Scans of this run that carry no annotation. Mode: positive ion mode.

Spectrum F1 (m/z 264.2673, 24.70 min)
94.9990;11 / 97.0144;12 / 109.0154;7 / 111.0161;10 / 123.0350;7 / 135.0595;11 / 149.0601;8 / 151.0909;9 / 163.0999;7 / 247.1747;100

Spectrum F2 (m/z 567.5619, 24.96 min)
282.3341;17 / 283.2937;76 / 284.2570;100 / 285.3025;77 / 286.3110;20 / 426.6513;22 / 495.4999;34 / 507.4049;36 / 531.3309;14 / 549.4141;69

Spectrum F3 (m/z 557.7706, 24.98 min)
417.4050;27 / 427.2657;29 / 469.3948;27 / 483.4033;31 / 497.3916;39 / 498.4316;37 / 522.5447;24 / 539.4999;76 / 540.4034;100 / 541.4822;28

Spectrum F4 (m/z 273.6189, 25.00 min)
176.0768;49 / 185.0923;33 / 199.1161;27 / 203.0839;32 / 217.2458;25 / 237.1838;30 / 246.2265;23 / 255.2195;79 / 256.2251;100 / 257.1277;88

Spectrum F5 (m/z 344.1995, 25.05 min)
217.1716;33 / 218.1657;19 / 245.2958;28 / 259.0900;15 / 263.2840;37 / 280.3260;100 / 283.2524;20 / 326.3479;57 / 327.3009;43 / 342.2368;23

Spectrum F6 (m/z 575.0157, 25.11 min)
282.2787;11 / 293.2633;72 / 293.7646;33 / 294.2824;11 / 302.2686;6 / 311.3048;5 / 433.8984;100 / 434.4001;71 / 434.8998;23 / 558.5237;12

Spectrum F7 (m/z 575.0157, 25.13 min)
282.2597;3 / 294.2264;7 / 311.3663;2 / 434.1310;100 / 434.9664;22 / 557.4879;4 / 558.5974;16

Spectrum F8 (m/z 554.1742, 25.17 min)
271.2837;5 / 272.2653;3 / 282.2217;5 / 283.2096;10 / 284.2202;8 / 369.3930;6 / 449.4020;4 / 535.5371;5 / 536.3750;32 / 537.4249;100

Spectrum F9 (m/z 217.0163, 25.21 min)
114.9913;9 / 135.0546;13 / 147.1099;16 / 155.0389;92 / 157.0527;100 / 161.1919;23 / 173.0238;89 / 175.0220;26 / 175.9804;16 / 199.2155;94

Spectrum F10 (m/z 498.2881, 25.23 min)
216.9880;100 / 304.2540;7 / 326.2414;4 / 435.3548;4 / 438.2541;5 / 442.3466;6 / 454.4893;5 / 479.7242;7 / 480.4060;21 / 481.2960;15

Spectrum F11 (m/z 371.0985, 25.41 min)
116.9676;9 / 149.0446;7 / 195.0356;57 / 266.9984;92 / 281.0504;12 / 285.0090;100 / 310.3095;44 / 335.2006;6 / 354.3356;7 / 355.0689;100

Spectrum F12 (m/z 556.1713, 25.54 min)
313.1540;19 / 371.2411;12 / 373.1176;18 / 414.7030;12 / 513.3630;35 / 521.3182;15 / 537.6568;33 / 538.5109;100 / 539.4619;54 / 547.5983;21

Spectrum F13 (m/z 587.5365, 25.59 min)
195.9370;8 / 208.0476;6 / 281.1979;6 / 385.2413;7 / 453.3157;8 / 531.2607;100 / 532.2643;13

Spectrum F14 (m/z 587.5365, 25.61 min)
306.1906;14 / 309.3058;9 / 370.1805;11 / 527.3123;9 / 529.5543;10 / 530.3845;27 / 531.2822;100 / 532.2742;34 / 569.4573;57 / 570.4943;25

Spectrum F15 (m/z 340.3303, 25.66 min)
185.9782;10 / 266.2052;18 / 269.2584;15 / 284.2914;10 / 298.2078;14 / 309.3642;14 / 310.3766;9 / 312.2913;26 / 322.2888;100 / 323.3090;25

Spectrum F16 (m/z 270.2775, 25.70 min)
74.0310;35 / 88.1038;100 / 102.0850;95 / 116.1585;59 / 144.1438;56 / 158.0724;31 / 200.2220;46 / 214.2542;36 / 252.2440;38 / 253.2484;24

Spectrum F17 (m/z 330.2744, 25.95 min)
209.1040;2 / 268.3263;3 / 270.2587;7 / 294.2991;6 / 295.2802;2 / 311.3425;5 / 312.3017;100 / 313.2480;15

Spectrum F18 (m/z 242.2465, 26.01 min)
88.1052;15 / 125.0750;12 / 182.1077;35 / 183.1143;13 / 184.0904;21 / 200.1363;31 / 206.1508;16 / 207.1187;24 / 224.1654;66 / 225.1821;100

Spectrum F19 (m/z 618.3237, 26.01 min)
104.1066;11 / 106.9226;8 / 128.9529;36 / 216.8666;9 / 316.1750;7 / 336.1844;100 / 337.1892;17 / 402.6742;8 / 474.2988;29 / 533.3937;9

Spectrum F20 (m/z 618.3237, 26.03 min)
336.2551;38 / 506.5225;12 / 533.2798;100 / 542.5348;15 / 557.1690;14 / 558.4697;11 / 560.3570;17 / 599.6424;10 / 600.4611;52 / 601.4119;33

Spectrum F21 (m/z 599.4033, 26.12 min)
128.9530;3 / 219.1737;88 / 220.1772;100 / 221.1802;39 / 346.9023;2 / 459.4197;2

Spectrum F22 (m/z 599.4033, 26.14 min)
203.0490;3 / 204.1544;3 / 219.0785;93 / 220.1015;100 / 221.1208;44 / 526.3525;6 / 580.7621;4 / 581.6469;12 / 582.3929;24 / 590.8840;4

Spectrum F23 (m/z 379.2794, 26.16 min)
137.0378;6 / 291.3053;7 / 319.1737;17 / 320.2911;22 / 323.2678;11 / 333.4098;6 / 337.2429;6 / 343.3541;16 / 361.3305;100 / 362.2966;14

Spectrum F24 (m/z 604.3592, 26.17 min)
166.0220;11 / 167.0256;2 / 184.0729;2 / 219.1739;4 / 220.1774;3 / 241.1538;1 / 384.1884;4 / 385.1915;8 / 386.1937;3 / 604.3608;100

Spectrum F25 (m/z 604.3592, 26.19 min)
165.9946;57 / 322.2890;22 / 384.2776;32 / 385.1769;100 / 386.1721;88 / 546.4033;52 / 585.8958;29 / 586.5806;77 / 587.4489;56 / 593.3209;29

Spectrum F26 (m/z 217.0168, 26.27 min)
129.0576;9 / 133.1195;10 / 155.0300;68 / 157.0535;100 / 158.0726;6 / 161.1050;9 / 173.0565;42 / 175.1676;30 / 176.0280;11 / 198.9474;64

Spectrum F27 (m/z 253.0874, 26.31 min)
59.0243;26 / 151.0437;8 / 192.9327;26 / 195.0205;69 / 196.1254;21 / 207.1581;8 / 211.0246;40 / 217.2384;14 / 235.1667;100 / 236.2155;24

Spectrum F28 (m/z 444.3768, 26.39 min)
176.9414;46 / 304.2954;16 / 311.3233;100 / 384.3282;26 / 388.2765;7 / 408.7889;6 / 417.8342;9 / 426.3948;57 / 427.3683;51 / 428.0885;19

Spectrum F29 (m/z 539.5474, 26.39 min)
104.1065;22 / 105.1098;5 / 128.9530;12 / 184.0727;47 / 185.0766;12 / 234.9168;9 / 255.2315;3 / 256.2359;3 / 270.2784;100 / 521.3779;6

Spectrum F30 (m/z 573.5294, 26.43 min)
292.2189;14 / 304.1979;100 / 426.3518;19 / 488.0143;18 / 489.2046;20 / 513.3237;19 / 514.3604;15 / 531.4836;11 / 555.5041;71 / 556.5285;47

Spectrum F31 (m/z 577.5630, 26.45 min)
265.1535;8 / 270.2555;14 / 282.2012;100 / 291.2752;7 / 296.2382;95 / 308.2613;77 / 517.3604;17 / 559.4879;23 / 560.4047;17 / 568.8676;7

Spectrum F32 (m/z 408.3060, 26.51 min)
220.1277;17 / 221.1469;94 / 249.1474;28 / 250.1509;100 / 266.1592;74 / 348.1017;18 / 362.3222;64 / 390.3452;29 / 391.3484;26 / 406.3318;22

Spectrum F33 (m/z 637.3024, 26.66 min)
165.0309;13 / 241.0623;7 / 297.1245;11 / 337.0234;7 / 353.1870;100 / 393.0859;18 / 525.1696;36 / 525.2325;19 / 581.2254;81 / 581.2964;63

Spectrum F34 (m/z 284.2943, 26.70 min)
143.0377;3 / 150.0616;4 / 164.1546;5 / 185.0924;3 / 199.1133;4 / 247.2226;6 / 248.2180;43 / 249.1972;49 / 266.2359;87 / 267.2082;100

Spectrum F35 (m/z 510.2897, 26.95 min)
104.1066;33 / 167.9794;28 / 184.0728;4 / 449.2388;77 / 467.2491;2 / 491.4751;3 / 510.2914;100

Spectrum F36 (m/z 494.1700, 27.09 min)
409.1273;4 / 412.1983;3 / 432.4573;4 / 434.4467;8 / 448.4967;4 / 449.8357;4 / 451.4138;8 / 458.5392;6 / 475.4241;74 / 476.5093;100

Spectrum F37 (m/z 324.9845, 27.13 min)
123.0015;19 / 137.0570;16 / 181.1322;9 / 193.1396;9 / 212.0125;14 / 265.0805;16 / 289.3122;30 / 306.2238;23 / 307.2216;100 / 308.2138;9

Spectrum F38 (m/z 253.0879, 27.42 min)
59.0721;26 / 138.0414;7 / 151.1715;7 / 192.9835;30 / 194.9695;48 / 196.1011;20 / 210.9403;43 / 217.1390;8 / 235.1654;100 / 236.2722;16

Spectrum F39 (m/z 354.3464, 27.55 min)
102.9947;100 / 175.0539;58 / 222.1383;4 / 266.9976;17 / 295.3565;5 / 296.2924;6 / 318.7043;9 / 319.3657;11 / 336.3370;72 / 337.2290;49

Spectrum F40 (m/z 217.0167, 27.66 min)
111.0655;7 / 133.0390;10 / 154.9445;54 / 156.9975;100 / 157.9554;8 / 161.1265;17 / 173.0880;58 / 175.2220;13 / 176.0079;28 / 199.0305;72

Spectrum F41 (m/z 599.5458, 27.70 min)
515.2114;26 / 517.2961;19 / 539.6730;19 / 540.2818;22 / 541.3095;20 / 555.1208;27 / 563.3474;34 / 581.5166;100 / 582.4435;98 / 590.9142;96

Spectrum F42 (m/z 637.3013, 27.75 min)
147.1164;2 / 337.0232;7 / 353.1869;6 / 393.0857;22 / 469.1161;5 / 525.1782;33 / 581.2407;81 / 637.3026;100

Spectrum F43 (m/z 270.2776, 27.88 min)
85.0896;11 / 172.1581;10 / 186.1641;16 / 200.1859;14 / 214.2318;14 / 228.1540;100 / 234.0832;12 / 235.2607;7 / 252.1889;37 / 253.2430;38

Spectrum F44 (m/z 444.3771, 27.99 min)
300.3732;66 / 325.3329;17 / 341.0228;22 / 359.0085;13 / 370.2133;13 / 384.2727;20 / 386.3140;18 / 400.2589;14 / 426.3813;100 / 427.3355;49

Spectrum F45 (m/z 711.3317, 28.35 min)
315.3710;10 / 369.2337;17 / 613.6972;9 / 627.1606;8 / 651.3560;21 / 652.4815;16 / 653.3670;100 / 692.6314;10 / 693.4957;27 / 694.4208;16

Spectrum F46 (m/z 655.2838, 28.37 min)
329.0966;2 / 330.0993;3 / 331.0929;3 / 387.1583;2 / 411.0617;4 / 542.1594;9 / 543.1569;29 / 598.2211;16 / 599.2197;100 / 655.2835;86

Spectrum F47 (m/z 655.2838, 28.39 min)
331.1355;2 / 542.2610;3 / 543.2361;10 / 598.3549;14 / 599.3139;100 / 638.3877;2

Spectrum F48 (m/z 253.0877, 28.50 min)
59.0192;43 / 165.0954;8 / 193.0105;34 / 194.9788;89 / 196.1123;23 / 207.1215;9 / 210.9596;51 / 217.2510;14 / 235.1276;100 / 236.2402;30

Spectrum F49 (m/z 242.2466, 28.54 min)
157.0241;9 / 182.0883;35 / 183.1926;18 / 197.2153;9 / 200.1035;18 / 201.0388;10 / 207.1658;9 / 214.1502;9 / 224.1173;100 / 225.1913;65

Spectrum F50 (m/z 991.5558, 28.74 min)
339.3450;28 / 624.7382;11 / 675.3632;100 / 735.2441;14 / 821.5203;11 / 906.5772;35 / 930.7291;10 / 931.8574;23 / 947.6103;13 / 973.8159;27

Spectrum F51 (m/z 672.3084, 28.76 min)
355.3284;10 / 356.1715;3 / 587.0682;5 / 588.1027;3 / 612.3167;5 / 613.4131;3 / 614.7009;4 / 615.7216;3 / 654.3419;12 / 655.4135;100

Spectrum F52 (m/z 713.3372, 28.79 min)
325.2472;7 / 600.2833;7 / 615.4774;11 / 629.1227;9 / 653.3065;82 / 654.4401;19 / 655.4587;100 / 668.7741;9 / 695.4973;23 / 696.5416;12

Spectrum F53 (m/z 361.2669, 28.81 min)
151.0612;3 / 263.0139;4 / 305.0227;28 / 307.0796;3 / 319.0244;5 / 325.1329;3 / 343.3615;23 / 344.1917;4 / 359.3057;4 / 361.2681;100

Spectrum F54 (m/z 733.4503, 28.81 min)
101.8914;3 / 105.9847;3 / 120.9246;3 / 184.0729;100 / 185.0762;12 / 205.0941;4 / 333.2437;3 / 358.7414;3 / 442.7627;4 / 658.6974;3

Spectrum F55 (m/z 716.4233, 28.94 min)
190.9928;10 / 207.0257;56 / 401.0800;7 / 410.1477;100 / 508.2814;10 / 548.1003;38 / 604.3267;12 / 660.3819;32 / 698.5103;12 / 699.5184;8

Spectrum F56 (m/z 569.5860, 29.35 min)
115.8763;2 / 128.9534;7 / 164.9198;7 / 206.9785;3 / 284.2940;58 / 285.2976;100 / 286.3009;50 / 323.9783;3 / 469.8163;3 / 556.1575;2

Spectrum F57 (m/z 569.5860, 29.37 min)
284.2657;54 / 285.2607;100 / 286.2506;55

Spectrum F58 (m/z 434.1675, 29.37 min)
98.9838;2 / 128.9532;5 / 163.0600;13 / 237.0788;100

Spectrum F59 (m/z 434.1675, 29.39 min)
237.0276;30 / 385.0488;100 / 415.2390;2 / 416.4713;14 / 417.1732;20

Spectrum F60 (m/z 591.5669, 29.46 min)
306.3110;48 / 307.2458;100 / 308.2426;55 / 479.2092;5 / 506.0950;14 / 507.1695;7 / 531.4814;16 / 533.6437;9 / 573.5714;33 / 574.5291;32

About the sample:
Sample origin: Homo sapiens
Acquired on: LTQ Orbitrap Velos
Study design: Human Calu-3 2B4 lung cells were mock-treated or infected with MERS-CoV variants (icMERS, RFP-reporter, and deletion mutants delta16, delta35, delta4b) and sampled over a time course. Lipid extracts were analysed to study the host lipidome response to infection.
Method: lipidomics, positive mode
Time: 3 hours
Material: Calu-3 2B4 cells
Treatment: MERS-CoV delta35 mutant infection
Title: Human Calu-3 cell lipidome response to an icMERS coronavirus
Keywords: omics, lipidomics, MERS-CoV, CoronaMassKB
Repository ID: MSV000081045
